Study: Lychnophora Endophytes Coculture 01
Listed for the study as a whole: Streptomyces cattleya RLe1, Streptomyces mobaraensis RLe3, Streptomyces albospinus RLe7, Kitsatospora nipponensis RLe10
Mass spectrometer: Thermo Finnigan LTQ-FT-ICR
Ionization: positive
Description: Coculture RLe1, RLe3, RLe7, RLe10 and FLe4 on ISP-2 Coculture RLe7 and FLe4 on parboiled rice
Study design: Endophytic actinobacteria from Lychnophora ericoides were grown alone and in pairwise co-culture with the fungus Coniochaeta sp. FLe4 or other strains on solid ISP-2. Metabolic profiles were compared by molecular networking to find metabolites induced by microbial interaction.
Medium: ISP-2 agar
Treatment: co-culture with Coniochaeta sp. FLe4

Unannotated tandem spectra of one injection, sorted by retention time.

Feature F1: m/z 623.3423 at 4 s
peaks <- data.frame(mz = c(223.2107, 306.3304, 323.2578, 324.3006, 405.3382, 406.2772, 407.2711, 423.2867, 424.3052, 441.2861, 506.3003, 507.3929, 523.3163, 524.3569, 525.3176, 540.2977, 606.3295, 607.3544),
  intensity = c(5, 4, 24, 4, 4, 12, 3, 57, 12, 5, 11, 3, 100, 27, 6, 4, 67, 18))

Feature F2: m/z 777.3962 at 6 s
peaks <- data.frame(mz = c(201.2108, 359.1911, 377.2282, 401.2881, 402.2671, 419.2555, 559.3560, 577.3218, 578.3249, 601.3799, 602.3750, 603.4036, 759.3905),
  intensity = c(8, 6, 12, 81, 13, 6, 5, 39, 10, 100, 27, 7, 9))

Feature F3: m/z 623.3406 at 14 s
peaks <- data.frame(mz = c(223.1772, 306.2556, 323.2252, 324.3326, 405.2419, 406.2645, 423.2650, 424.2799, 441.2751, 506.3878, 523.3388, 524.3732, 525.3351, 540.2725, 606.3700, 607.3348),
  intensity = c(5, 5, 22, 4, 4, 12, 57, 13, 5, 9, 100, 24, 5, 4, 63, 17))

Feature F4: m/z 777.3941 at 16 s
peaks <- data.frame(mz = c(201.1344, 359.1495, 377.2892, 401.2837, 402.3609, 419.2555, 559.2664, 577.2900, 578.2938, 601.4118, 602.3999, 603.5226, 759.3794, 760.4227),
  intensity = c(9, 6, 11, 81, 15, 6, 6, 40, 10, 100, 27, 8, 10, 4))

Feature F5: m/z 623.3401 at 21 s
peaks <- data.frame(mz = c(223.1433, 306.2185, 323.2697, 324.3030, 405.2399, 406.2696, 407.2370, 423.2773, 424.2996, 425.2702, 441.3504, 506.3979, 523.3600, 524.3440, 525.4019, 606.3439, 607.3605, 608.3528),
  intensity = c(6, 4, 23, 4, 5, 13, 3, 59, 14, 3, 5, 10, 100, 28, 6, 79, 23, 4))

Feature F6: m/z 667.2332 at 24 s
peaks <- data.frame(mz = c(325.0109, 408.1620, 426.1788, 429.0577, 486.2188, 486.8535, 600.9655, 613.0356, 619.0085, 628.0272, 629.2211, 635.2410, 636.2101, 647.1587, 648.2792, 649.3796, 650.3010, 653.0354),
  intensity = c(42, 12, 9, 21, 16, 98, 10, 29, 100, 20, 10, 15, 11, 34, 41, 24, 15, 60))

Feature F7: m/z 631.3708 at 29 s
peaks <- data.frame(mz = c(391.2381, 409.1726, 500.1812, 515.2826, 516.2291, 597.3466, 599.2184, 600.3742, 611.2308, 612.2717, 613.2339, 614.2662, 615.2797),
  intensity = c(8, 4, 8, 5, 5, 5, 100, 3, 14, 9, 10, 7, 4))

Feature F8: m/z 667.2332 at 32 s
peaks <- data.frame(mz = c(325.1777, 408.1955, 409.2606, 426.0869, 429.2158, 486.2717, 486.9157, 612.8544, 618.9916, 628.0709, 629.3239, 635.3384, 636.3348, 647.1693, 648.2321, 649.2853, 650.3025, 653.0173),
  intensity = c(33, 13, 9, 10, 16, 28, 84, 22, 100, 19, 11, 16, 11, 28, 36, 23, 16, 62))

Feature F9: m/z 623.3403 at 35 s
peaks <- data.frame(mz = c(223.1438, 306.2215, 323.2459, 324.2797, 405.2733, 406.2961, 407.3458, 423.2732, 424.2844, 441.3250, 506.3561, 523.3253, 524.3569, 525.3728, 605.4968, 606.3947, 607.3885, 608.3872),
  intensity = c(6, 4, 24, 5, 5, 13, 3, 58, 13, 4, 11, 100, 30, 7, 5, 79, 22, 5))

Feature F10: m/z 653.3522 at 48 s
peaks <- data.frame(mz = c(423.2582, 521.3069, 522.3153, 523.2957, 537.2793, 538.3177, 540.3468, 553.5798, 554.3065, 619.1988, 620.4815, 621.3967, 622.3751, 623.3923, 634.4321, 635.4908, 636.3842, 637.3024),
  intensity = c(5, 9, 5, 13, 16, 7, 10, 4, 10, 11, 5, 100, 34, 5, 6, 8, 11, 15))

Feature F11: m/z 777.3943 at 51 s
peaks <- data.frame(mz = c(201.1398, 359.2232, 377.1983, 401.2944, 402.2598, 419.3303, 559.3096, 577.3318, 578.3000, 595.3459, 601.3936, 602.4203, 603.4128, 677.3235, 759.3638, 760.3896),
  intensity = c(8, 4, 10, 83, 17, 7, 5, 43, 10, 3, 100, 28, 14, 4, 10, 4))

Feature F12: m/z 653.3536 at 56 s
peaks <- data.frame(mz = c(423.2955, 521.3110, 522.2870, 523.2963, 524.3438, 537.3121, 538.3033, 540.3568, 554.2863, 619.2709, 621.3471, 622.3691, 623.3875, 633.2272, 634.3246, 635.2977, 636.3131, 637.2833),
  intensity = c(4, 8, 5, 10, 4, 11, 6, 11, 8, 7, 100, 33, 4, 3, 5, 4, 9, 13))

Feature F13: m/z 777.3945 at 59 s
peaks <- data.frame(mz = c(201.1265, 359.1926, 377.2493, 401.2804, 402.2929, 419.3414, 559.3188, 577.3098, 578.3060, 601.3849, 602.3798, 603.4161, 677.2961, 759.3632, 760.3749),
  intensity = c(9, 6, 11, 85, 17, 7, 6, 42, 11, 100, 34, 13, 4, 12, 4))

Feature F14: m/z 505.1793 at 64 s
peaks <- data.frame(mz = c(264.1044, 304.2813, 319.2883, 320.3559, 325.1493, 358.2106, 372.2099, 383.0749, 385.2231, 386.2857, 403.3445, 408.1450, 408.9205, 485.2905, 486.3240, 487.3805, 488.2182, 489.0965),
  intensity = c(12, 12, 21, 15, 13, 13, 11, 12, 21, 20, 20, 25, 14, 100, 59, 38, 38, 14))

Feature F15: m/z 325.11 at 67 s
peaks <- data.frame(mz = c(85.0928, 126.9913, 132.0574, 144.9929, 146.1277, 211.0543, 252.8339, 270.9760, 271.9971, 277.0414, 288.3424, 288.9703, 290.0230, 305.1341, 306.1721, 307.1814, 308.2067, 315.2556),
  intensity = c(21, 26, 19, 100, 4, 3, 4, 73, 6, 6, 5, 31, 5, 7, 34, 16, 20, 6))

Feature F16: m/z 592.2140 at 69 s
peaks <- data.frame(mz = c(137.0676, 162.0908, 430.2391, 431.1542, 438.1412, 456.1920, 457.1686, 572.1516, 573.2453, 574.3081, 575.3390),
  intensity = c(8, 24, 7, 4, 4, 100, 16, 6, 9, 6, 5))

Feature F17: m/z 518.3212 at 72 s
peaks <- data.frame(mz = c(200.1234, 201.2003, 298.8371, 318.2187, 319.2915, 320.2819, 385.2950, 400.2171, 401.2945, 484.2963, 485.3266, 486.3507, 498.2937, 499.3052, 500.3728, 501.3376, 502.2953, 503.0700),
  intensity = c(52, 22, 17, 52, 81, 12, 6, 44, 30, 100, 26, 6, 6, 7, 10, 7, 19, 13))

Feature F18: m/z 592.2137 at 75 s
peaks <- data.frame(mz = c(137.0233, 162.0587, 430.2340, 438.2131, 456.1700, 457.2000, 557.2028, 572.2609, 573.3356, 574.2773, 575.3019),
  intensity = c(9, 22, 7, 3, 100, 16, 3, 5, 8, 6, 5))

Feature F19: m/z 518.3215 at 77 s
peaks <- data.frame(mz = c(200.0755, 201.1231, 298.7232, 301.1704, 318.2084, 319.2791, 320.3871, 328.1765, 400.1654, 401.2636, 484.3283, 485.3518, 486.3593, 499.3676, 500.3345, 501.2729, 502.2493, 503.0494),
  intensity = c(46, 20, 20, 6, 48, 79, 12, 6, 43, 29, 100, 26, 7, 8, 9, 8, 18, 14))

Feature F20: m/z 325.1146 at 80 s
peaks <- data.frame(mz = c(85.0338, 97.0779, 127.0756, 144.9868, 146.0023, 252.9536, 270.9969, 272.0001, 277.0965, 289.0126, 290.0299, 305.3173, 306.1821, 307.1631, 308.2118, 314.2535, 315.2870),
  intensity = c(18, 4, 27, 100, 4, 5, 72, 5, 6, 28, 4, 9, 27, 17, 22, 8, 7))

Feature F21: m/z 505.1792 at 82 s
peaks <- data.frame(mz = c(264.1808, 304.2941, 319.2799, 320.3113, 358.0956, 383.0438, 385.3174, 386.2721, 403.2672, 408.2156, 408.9348, 413.2651, 484.7856, 485.3882, 486.3310, 487.4116, 488.2772, 489.2655),
  intensity = c(16, 17, 27, 23, 18, 16, 21, 25, 23, 32, 15, 13, 15, 100, 73, 41, 40, 14))

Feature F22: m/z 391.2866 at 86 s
peaks <- data.frame(mz = c(112.9028, 144.0734, 149.0300, 162.1207, 166.9272, 260.8262, 279.0472, 296.9497, 302.3115, 329.1509, 372.2058, 373.3246, 374.1808, 375.2915),
  intensity = c(6, 5, 15, 16, 3, 6, 7, 5, 3, 10, 4, 7, 100, 10))

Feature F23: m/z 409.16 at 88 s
peaks <- data.frame(mz = c(289.0885, 290.2309, 320.3561, 321.3713, 338.4084, 350.3636, 367.3668, 376.2999, 389.2231, 390.2058, 391.2562, 392.4040, 393.3521, 397.9766),
  intensity = c(13, 7, 100, 7, 10, 4, 9, 6, 13, 8, 11, 13, 45, 5))

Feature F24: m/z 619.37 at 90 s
peaks <- data.frame(mz = c(200.1925, 400.1762, 401.2696, 409.2142, 418.3364, 419.3056, 420.2720, 437.2314, 500.2599, 501.3056, 519.3750, 520.4272, 523.2920, 540.3169, 599.2769, 600.3027, 601.3734, 602.3975),
  intensity = c(11, 30, 35, 46, 37, 54, 12, 7, 14, 8, 100, 27, 35, 14, 30, 26, 21, 13))

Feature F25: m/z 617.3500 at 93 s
peaks <- data.frame(mz = c(200.0900, 400.1246, 401.3506, 418.3408, 419.2970, 437.2402, 500.2616, 501.2755, 519.4882, 571.2310, 579.2687, 583.6039, 584.2936, 597.2368, 598.3890, 599.3391, 600.3218, 601.4858),
  intensity = c(39, 67, 48, 74, 97, 16, 33, 19, 67, 18, 14, 13, 31, 31, 23, 100, 43, 16))

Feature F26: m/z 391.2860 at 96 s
peaks <- data.frame(mz = c(112.9442, 144.0581, 149.0233, 162.0771, 166.9075, 182.1570, 260.8615, 279.0409, 297.0274, 298.0537, 302.1453, 329.1719, 372.1695, 373.1660, 374.1955, 375.2151),
  intensity = c(11, 5, 20, 15, 5, 3, 10, 10, 6, 4, 3, 10, 3, 4, 100, 9))

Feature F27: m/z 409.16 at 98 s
peaks <- data.frame(mz = c(229.1276, 289.0740, 290.1465, 320.3598, 321.3475, 338.4049, 350.4282, 358.1660, 358.9424, 367.3717, 376.4031, 389.1677, 390.3425, 391.2895, 392.4010, 393.3717),
  intensity = c(3, 16, 7, 100, 8, 12, 5, 4, 3, 10, 10, 18, 10, 12, 14, 46))

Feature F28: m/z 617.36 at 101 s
peaks <- data.frame(mz = c(200.1039, 201.1371, 400.1477, 401.2715, 418.3250, 419.2951, 437.2467, 500.2710, 501.2823, 519.4201, 571.2099, 583.4696, 584.2641, 585.2491, 597.2738, 598.3754, 599.2839, 600.2585),
  intensity = c(38, 13, 65, 57, 90, 100, 24, 33, 22, 90, 18, 12, 37, 13, 23, 27, 89, 57))

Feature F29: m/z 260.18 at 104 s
peaks <- data.frame(mz = c(131.0614, 148.0935, 149.1863, 185.0494, 186.0421, 201.1062, 202.1342, 203.1650, 241.1268, 242.2440, 243.1597),
  intensity = c(4, 4, 17, 42, 5, 100, 11, 3, 4, 6, 8))

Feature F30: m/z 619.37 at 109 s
peaks <- data.frame(mz = c(200.1863, 400.1968, 401.2720, 402.3032, 409.1751, 418.3233, 419.2959, 420.3022, 500.3586, 501.3462, 519.3728, 520.4047, 523.2191, 540.2546, 599.2677, 600.3160, 601.3262, 602.2999),
  intensity = c(11, 28, 38, 7, 46, 33, 56, 11, 13, 7, 100, 25, 38, 14, 29, 26, 18, 12))

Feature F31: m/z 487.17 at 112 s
peaks <- data.frame(mz = c(162.1338, 164.1210, 174.1734, 310.2509, 325.0042, 328.3569, 329.1602, 336.1451, 354.2937, 398.3316, 449.2991, 450.2853, 451.2809, 456.1547, 467.2291, 468.2394, 469.1911, 470.3214),
  intensity = c(20, 11, 18, 15, 100, 19, 54, 21, 23, 64, 62, 17, 26, 72, 40, 82, 57, 69))

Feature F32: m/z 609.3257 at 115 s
peaks <- data.frame(mz = c(307.2585, 309.2432, 323.2530, 355.0917, 407.2630, 409.2674, 423.2856, 492.3672, 507.3673, 508.4062, 509.3725, 510.4048, 523.3405, 589.2311, 590.4132, 591.3215, 592.3092, 593.3392),
  intensity = c(30, 14, 13, 11, 33, 40, 33, 15, 84, 24, 87, 24, 19, 33, 79, 37, 100, 40))

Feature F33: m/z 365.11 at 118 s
peaks <- data.frame(mz = c(99.0230, 149.0102, 185.0963, 203.0429, 204.0409, 246.2639, 246.9380, 248.0069, 265.1251, 305.0875, 306.0897, 319.1282, 345.1775, 346.3596, 347.1850, 348.1784, 349.0882, 353.9723),
  intensity = c(22, 8, 9, 100, 5, 9, 46, 8, 8, 91, 9, 5, 25, 19, 60, 13, 5, 5))

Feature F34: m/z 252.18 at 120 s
peaks <- data.frame(mz = c(84.0254, 85.1181, 102.0714, 119.0973, 139.0144, 168.1129, 180.1635, 185.1233, 186.1649, 193.1275, 201.1201, 202.1591, 232.1302, 233.1866, 234.1511, 235.1445),
  intensity = c(53, 4, 11, 29, 10, 5, 4, 100, 11, 5, 40, 5, 4, 10, 4, 16))

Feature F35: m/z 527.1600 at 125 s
peaks <- data.frame(mz = c(305.1553, 347.1045, 348.1327, 349.1335, 365.1613, 366.1577, 434.9221, 467.1945, 468.2134, 507.1940, 508.2097, 509.2079, 510.2644),
  intensity = c(5, 100, 14, 4, 68, 9, 3, 43, 8, 16, 16, 24, 8))

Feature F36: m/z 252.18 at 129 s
peaks <- data.frame(mz = c(84.0434, 101.1113, 119.0864, 139.0385, 168.1540, 179.0740, 180.0689, 185.0744, 186.1159, 193.0740, 201.1028, 202.1695, 219.2023, 232.0562, 233.1442, 234.1193, 235.1635),
  intensity = c(47, 7, 24, 9, 4, 3, 5, 100, 10, 5, 40, 4, 3, 4, 7, 6, 17))

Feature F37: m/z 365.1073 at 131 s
peaks <- data.frame(mz = c(98.9556, 149.1055, 185.1093, 203.0773, 204.2071, 246.8055, 247.9653, 264.9994, 305.0938, 306.1740, 335.1847, 345.1314, 346.1310, 347.1396, 348.1881, 349.3015, 354.1021, 354.9230),
  intensity = c(17, 6, 8, 100, 7, 49, 7, 9, 79, 9, 6, 24, 15, 53, 11, 7, 6, 8))

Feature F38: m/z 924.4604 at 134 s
peaks <- data.frame(mz = c(671.2859, 689.2829, 707.2612, 725.2246, 862.4781, 888.5229, 889.4889, 904.5000, 906.4635, 907.5315, 908.6433),
  intensity = c(4, 6, 5, 10, 5, 6, 4, 6, 100, 44, 12))

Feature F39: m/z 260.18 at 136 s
peaks <- data.frame(mz = c(84.0783, 148.0972, 149.1618, 185.0396, 186.1391, 201.1109, 202.1350, 203.0836, 241.1569, 242.2260, 243.1498),
  intensity = c(6, 4, 18, 47, 5, 100, 11, 3, 3, 5, 9))

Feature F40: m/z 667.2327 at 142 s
peaks <- data.frame(mz = c(325.0623, 408.1617, 409.3078, 426.1135, 429.0580, 486.2031, 486.8875, 487.9233, 504.7668, 619.0554, 627.7863, 628.6069, 636.6302, 637.4032, 648.2179, 649.2927, 650.2697, 651.2690),
  intensity = c(37, 7, 6, 8, 18, 26, 100, 9, 7, 10, 8, 10, 10, 20, 23, 16, 13, 10))

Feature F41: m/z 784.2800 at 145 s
peaks <- data.frame(mz = c(311.2435, 328.1996, 329.1606, 354.1666, 456.1648, 468.1824, 604.1287, 605.2031, 607.4408, 630.3240, 648.2092, 649.3008, 685.3982, 764.3514, 765.3351, 766.2795, 767.3132, 768.4353),
  intensity = c(16, 17, 46, 6, 22, 7, 39, 9, 8, 9, 40, 9, 14, 19, 34, 100, 27, 10))

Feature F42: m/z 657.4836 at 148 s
peaks <- data.frame(mz = c(233.0464, 291.0383, 348.9961, 438.2641, 440.3202, 538.3076, 540.3571, 555.3405, 556.3260, 557.3129, 620.2813, 623.3727, 624.3432, 625.3070, 637.2356, 638.2655, 639.3635, 640.3450),
  intensity = c(16, 14, 15, 16, 14, 33, 33, 28, 39, 12, 17, 85, 38, 16, 100, 96, 46, 21))

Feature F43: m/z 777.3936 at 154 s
peaks <- data.frame(mz = c(201.1565, 359.1919, 377.2246, 401.2637, 402.3024, 403.2964, 419.3074, 437.2064, 559.3081, 577.3260, 578.3019, 601.4185, 602.3818, 603.4119, 604.4222, 677.3046, 759.3871, 760.3639),
  intensity = c(7, 4, 9, 85, 16, 3, 7, 4, 6, 44, 12, 100, 31, 17, 3, 5, 12, 5))

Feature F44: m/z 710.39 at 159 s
peaks <- data.frame(mz = c(319.3330, 365.1443, 366.1667, 518.3696, 572.3683, 574.3139, 655.7744, 656.3768, 661.9440, 673.5531, 674.4635, 689.7947, 690.4788, 691.5304, 692.4579, 693.4653, 694.3868, 695.9254),
  intensity = c(12, 14, 13, 8, 7, 12, 25, 12, 100, 7, 9, 11, 22, 24, 98, 30, 8, 36))

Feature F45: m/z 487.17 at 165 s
peaks <- data.frame(mz = c(162.0704, 174.1678, 310.2494, 324.9835, 328.0681, 329.1450, 336.2576, 354.1940, 365.1068, 398.3327, 449.2087, 451.2885, 456.1472, 467.3947, 468.2771, 469.2296, 470.3422, 471.3286),
  intensity = c(20, 18, 16, 100, 14, 55, 20, 25, 13, 67, 27, 14, 61, 50, 61, 54, 54, 12))

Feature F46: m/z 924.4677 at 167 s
peaks <- data.frame(mz = c(671.3334, 689.2655, 707.2917, 725.2958, 862.5250, 888.5314, 904.4690, 906.4393, 907.4767, 908.4919),
  intensity = c(5, 6, 6, 8, 3, 5, 6, 100, 43, 14))

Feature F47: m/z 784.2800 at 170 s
peaks <- data.frame(mz = c(311.1268, 328.1539, 329.1246, 456.1794, 468.1574, 604.1969, 605.2300, 607.4835, 623.4601, 630.2265, 648.2578, 649.2604, 685.4637, 764.2878, 765.4253, 766.2775, 767.2688, 768.3274),
  intensity = c(14, 17, 46, 21, 6, 39, 8, 8, 7, 9, 39, 11, 13, 21, 49, 100, 39, 10))

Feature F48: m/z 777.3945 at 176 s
peaks <- data.frame(mz = c(201.1355, 359.2025, 377.2162, 401.2902, 402.2782, 419.2911, 437.2535, 559.2819, 577.3062, 578.2766, 579.3336, 601.4000, 602.3947, 603.4319, 677.3309, 759.3649, 760.3646, 761.3911),
  intensity = c(6, 4, 10, 86, 19, 7, 4, 5, 45, 11, 4, 100, 32, 17, 4, 11, 4, 4))

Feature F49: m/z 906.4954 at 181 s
peaks <- data.frame(mz = c(653.3847, 671.3393, 672.4030, 689.3153, 690.3669, 707.2327, 708.3381, 725.2695, 726.3193, 743.2399, 803.4948, 846.4928, 862.5328, 886.5471, 887.5651, 888.4626, 889.5668, 890.5065),
  intensity = c(7, 12, 5, 17, 6, 16, 6, 15, 6, 4, 5, 11, 8, 5, 4, 9, 7, 100))

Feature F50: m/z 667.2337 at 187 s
peaks <- data.frame(mz = c(324.9985, 408.2375, 409.1895, 426.1515, 429.0958, 486.1802, 486.8879, 487.9425, 504.7130, 619.6494, 627.6992, 628.4618, 636.4859, 637.3546, 648.2029, 649.3284, 650.3341, 651.3446),
  intensity = c(40, 8, 6, 9, 17, 24, 100, 10, 6, 6, 8, 13, 7, 21, 24, 17, 11, 11))

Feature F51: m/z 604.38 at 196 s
peaks <- data.frame(mz = c(201.1493, 301.1522, 320.3690, 385.2789, 386.3789, 401.3330, 402.2687, 403.2729, 419.2682, 420.3164, 484.2556, 501.2469, 502.3441, 503.4055, 504.4294, 584.3984, 585.3772, 586.3658),
  intensity = c(6, 4, 4, 43, 9, 60, 100, 21, 31, 8, 5, 4, 4, 43, 12, 15, 9, 4))

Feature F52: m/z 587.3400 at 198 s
peaks <- data.frame(mz = c(187.0227, 200.0963, 201.1360, 319.2776, 385.2814, 386.4246, 387.2766, 388.2990, 401.2633, 402.2720, 467.2784, 502.3003, 521.2159, 522.2158, 567.3499, 568.2952, 569.2534, 570.2687),
  intensity = c(9, 9, 14, 6, 100, 25, 79, 14, 57, 10, 7, 7, 19, 10, 22, 16, 16, 8))

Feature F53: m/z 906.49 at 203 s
peaks <- data.frame(mz = c(653.3248, 671.2707, 672.2966, 689.3007, 690.3055, 707.2435, 708.3727, 725.3831, 726.3938, 743.3815, 803.4973, 846.5330, 862.5182, 886.5042, 887.5520, 888.4891, 889.7822, 890.5133),
  intensity = c(8, 13, 4, 16, 7, 17, 5, 11, 5, 4, 5, 10, 7, 5, 5, 9, 9, 100))

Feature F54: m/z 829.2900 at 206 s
peaks <- data.frame(mz = c(325.0797, 486.8899, 639.5067, 648.8689, 652.3669, 654.2733, 715.3367, 809.1974, 810.3842),
  intensity = c(4, 9, 4, 13, 11, 100, 5, 6, 6))

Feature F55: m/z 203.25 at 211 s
peaks <- data.frame(mz = c(90.1154, 129.0382, 131.1374, 132.1089, 137.0872, 147.0370, 154.0667, 155.0637, 157.0554, 161.1239, 165.0942, 174.0956, 183.1168, 184.1272, 185.0906, 186.1438, 187.1183, 188.1274),
  intensity = c(16, 27, 19, 15, 24, 17, 23, 100, 24, 20, 19, 16, 72, 22, 95, 31, 37, 46))

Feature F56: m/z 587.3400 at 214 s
peaks <- data.frame(mz = c(200.1188, 201.1587, 301.2970, 319.2802, 385.2722, 386.4218, 387.2719, 388.2749, 401.2904, 402.2876, 403.3767, 467.3403, 521.2211, 522.2041, 567.2590, 568.2952, 569.2883, 570.3120),
  intensity = c(10, 13, 6, 6, 100, 27, 78, 13, 56, 11, 6, 8, 15, 11, 33, 16, 17, 11))

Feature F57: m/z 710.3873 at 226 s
peaks <- data.frame(mz = c(319.2944, 365.1528, 366.1584, 373.3560, 374.2289, 510.2781, 518.3725, 572.3754, 574.3361, 655.9895, 661.9244, 674.3335, 690.1256, 691.3895, 692.4192, 693.4104, 694.4054, 695.9337),
  intensity = c(14, 14, 12, 7, 8, 7, 7, 7, 12, 33, 95, 9, 28, 25, 100, 34, 10, 34))

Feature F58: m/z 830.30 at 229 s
peaks <- data.frame(mz = c(325.0318, 486.8908, 639.4370, 648.7987, 652.3448, 654.2448, 655.3149, 666.9070, 715.3320, 810.4362),
  intensity = c(3, 9, 5, 15, 8, 100, 24, 3, 4, 3))

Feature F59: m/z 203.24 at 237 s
peaks <- data.frame(mz = c(86.0892, 90.1232, 129.0322, 132.1278, 137.0728, 154.0745, 155.0786, 156.1534, 157.0608, 161.1238, 165.0701, 174.1162, 183.0932, 184.2069, 185.0915, 186.0775, 187.0977, 188.0913),
  intensity = c(37, 14, 26, 13, 25, 28, 100, 16, 21, 16, 15, 19, 73, 32, 84, 23, 38, 45))

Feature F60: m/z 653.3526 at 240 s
peaks <- data.frame(mz = c(423.3000, 521.3464, 522.3390, 523.3098, 537.3141, 538.2866, 540.3224, 554.2761, 619.3057, 620.5068, 621.3808, 622.3628, 623.3708, 634.3578, 635.4736, 636.4952, 637.3314, 638.3030),
  intensity = c(4, 5, 5, 9, 9, 7, 10, 8, 6, 5, 100, 36, 8, 4, 6, 11, 14, 5))

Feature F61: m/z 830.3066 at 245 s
peaks <- data.frame(mz = c(325.0289, 486.7852, 648.3029, 648.9047, 652.2788, 654.2798, 655.2919, 666.8967, 715.4017),
  intensity = c(3, 9, 3, 10, 7, 100, 21, 3, 4))

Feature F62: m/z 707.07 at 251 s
peaks <- data.frame(mz = c(365.1377, 366.1846, 637.2612, 643.3425, 649.4703, 655.5253, 661.4548, 664.9880, 674.3198, 675.3268, 683.2399, 686.4861, 687.2950, 688.2284, 689.3359, 690.0963, 691.2472, 695.3621),
  intensity = c(57, 5, 5, 8, 11, 100, 92, 7, 12, 4, 6, 6, 8, 9, 43, 22, 3, 13))

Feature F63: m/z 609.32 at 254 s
peaks <- data.frame(mz = c(307.2716, 309.3185, 323.2112, 392.2425, 407.2832, 409.2660, 423.3010, 492.3604, 507.3846, 508.4077, 509.3479, 510.3559, 523.2539, 589.5292, 590.4071, 591.3840, 592.3412, 593.3243),
  intensity = c(31, 14, 15, 13, 31, 41, 29, 13, 85, 28, 86, 21, 20, 23, 67, 39, 100, 32))

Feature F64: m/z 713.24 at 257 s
peaks <- data.frame(mz = c(319.3027, 485.1987, 503.2213, 504.3153, 521.2344, 522.2134, 523.2188, 593.2565, 623.3077, 624.3354, 666.2220, 675.3560, 692.5916, 693.4586, 694.3363, 695.2701, 696.2843, 697.2053),
  intensity = c(3, 4, 18, 5, 100, 21, 5, 10, 13, 4, 3, 3, 21, 35, 16, 27, 10, 3))

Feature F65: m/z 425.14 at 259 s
peaks <- data.frame(mz = c(233.0466, 243.1353, 245.1111, 247.2188, 365.2310, 366.1786, 367.1861, 379.1828, 380.2238, 381.1701, 394.2836, 405.0874, 406.1682, 407.2033, 408.2693, 413.9298, 415.0816, 415.9165),
  intensity = c(12, 12, 11, 16, 17, 12, 12, 61, 65, 14, 11, 77, 55, 100, 34, 19, 16, 13))

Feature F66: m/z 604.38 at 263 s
peaks <- data.frame(mz = c(201.0942, 301.2233, 303.2505, 385.2719, 386.2777, 401.2455, 402.2532, 403.2984, 419.2654, 420.3284, 484.2959, 501.2542, 502.2788, 503.4027, 504.3929, 584.3007, 585.3312, 586.3123),
  intensity = c(6, 4, 6, 39, 9, 52, 100, 18, 31, 8, 5, 5, 4, 44, 10, 11, 7, 4))

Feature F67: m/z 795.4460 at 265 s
peaks <- data.frame(mz = c(385.2978, 409.2070, 419.2782, 585.2448, 595.3483, 603.3976, 611.3313, 612.3301, 619.4136, 693.2866, 695.4669, 759.3883, 760.4167, 775.4868, 776.5245, 777.4554, 778.4261, 779.5168),
  intensity = c(25, 23, 9, 6, 12, 7, 19, 5, 5, 6, 12, 10, 6, 19, 19, 100, 39, 6))

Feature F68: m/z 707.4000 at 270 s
peaks <- data.frame(mz = c(365.1334, 366.1329, 636.7115, 643.2680, 649.4731, 655.3418, 656.0756, 661.5043, 664.6230, 673.5464, 674.3303, 675.3140, 683.6121, 687.3253, 688.2205, 688.9510, 689.7444, 695.4441),
  intensity = c(65, 5, 4, 5, 12, 76, 31, 100, 4, 5, 11, 6, 4, 7, 8, 5, 63, 16))

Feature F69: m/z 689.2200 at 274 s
peaks <- data.frame(mz = c(347.2408, 365.1822, 409.3749, 487.1949, 509.2362, 510.1856, 527.1960, 528.2374, 572.3017, 625.4036, 629.2386, 630.2443, 655.3889, 669.3065, 670.4689, 671.3895, 672.3607, 673.4042),
  intensity = c(15, 34, 6, 6, 100, 19, 61, 15, 8, 6, 91, 22, 6, 32, 22, 27, 14, 6))

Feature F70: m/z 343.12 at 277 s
peaks <- data.frame(mz = c(102.0468, 157.0416, 162.0595, 163.0704, 185.0798, 205.0275, 222.9534, 228.1194, 240.2778, 295.1751, 312.8722, 323.0819, 324.1847, 325.1195, 326.1503, 327.1200, 327.9448, 332.3820),
  intensity = c(100, 9, 28, 42, 8, 18, 52, 8, 28, 11, 20, 55, 64, 50, 53, 45, 15, 27))

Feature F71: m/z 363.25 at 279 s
peaks <- data.frame(mz = c(99.0496, 149.1242, 185.1579, 203.0274, 246.1545, 246.8851, 265.1025, 271.9785, 281.1974, 305.0767, 326.0540, 343.2108, 344.2028, 345.3241, 346.3833, 347.1451, 352.3044, 353.3419),
  intensity = c(21, 15, 7, 100, 8, 41, 11, 11, 30, 88, 10, 20, 43, 49, 23, 46, 13, 15))

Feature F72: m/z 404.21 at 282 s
peaks <- data.frame(mz = c(185.1129, 201.1223, 218.1244, 219.2352, 283.1904, 288.1436, 303.2776, 304.2886, 358.9747, 360.3384, 384.2263, 385.3066, 386.4657, 387.1944, 388.1640, 393.3731),
  intensity = c(14, 5, 20, 16, 4, 4, 27, 4, 6, 13, 9, 25, 21, 100, 8, 4))

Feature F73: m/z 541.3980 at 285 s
peaks <- data.frame(mz = c(175.0894, 200.1797, 233.0273, 291.0729, 299.1992, 348.2002, 349.0625, 409.2010, 420.2042, 421.4060, 440.3740, 458.7588, 501.7154, 521.2356, 522.2048, 523.1354, 524.1251, 525.2052),
  intensity = c(47, 31, 55, 43, 22, 27, 38, 25, 27, 15, 24, 15, 17, 100, 95, 59, 48, 43))

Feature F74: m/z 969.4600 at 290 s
peaks <- data.frame(mz = c(401.2648, 402.2673, 551.2311, 601.4147, 602.4088, 751.3661, 769.3677, 915.4492, 932.7961, 933.4294, 934.3772, 949.4409, 950.4055, 951.4221, 952.3998),
  intensity = c(16, 3, 5, 34, 10, 7, 4, 4, 9, 100, 48, 4, 5, 67, 15))
